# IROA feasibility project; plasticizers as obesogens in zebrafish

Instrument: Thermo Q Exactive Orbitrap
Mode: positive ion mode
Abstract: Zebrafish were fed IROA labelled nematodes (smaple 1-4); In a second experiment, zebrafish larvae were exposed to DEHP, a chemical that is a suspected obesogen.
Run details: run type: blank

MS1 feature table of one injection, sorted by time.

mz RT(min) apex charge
445.254 13.90 1.2e5 1
167.055 13.90 1.1e5 -
190.071 13.90 1.1e5 -
406.139 13.90 8.0e4 1
427.068 13.90 7.9e4 1
149.045 13.90 7.7e4 -
420.155 13.90 5.9e4 1
90.507 13.90 3.2e4 -
365.301 13.90 1.6e4 -
405.263 13.91 6.8e4 1
234.546 13.91 3.0e4 2
224.063 13.91 2.4e4 -
266.150 13.91 4.5e4 1
84.058 13.91 3.8e4 -
321.239 13.91 2.7e4 -
299.257 13.91 2.5e4 -
315.252 13.91 2.0e4 -
281.247 13.92 2.8e4 -
400.306 13.92 2.7e4 -
165.091 13.92 2.1e4 -
238.179 13.92 1.6e4 -
221.153 13.92 4.4e4 -
243.135 13.92 3.5e4 -
271.227 13.93 4.2e4 1
498.400 13.93 2.2e4 -
235.168 13.93 2.7e4 -
90.507 13.94 3.8e4 -
231.138 13.94 1.9e4 -
82.022 13.94 1.9e4 -
89.507 13.96 3.9e4 -
322.293 13.97 5.8e4 1
255.231 13.97 5.8e4 1
305.267 13.97 5.6e4 1
327.250 13.97 5.7e4 1
237.184 13.97 5.5e4 1
272.257 13.97 3.5e4 -
356.279 13.98 2.0e4 -
454.375 13.99 3.0e4 1
223.169 13.99 1.9e4 -
349.271 13.99 1.8e4 -
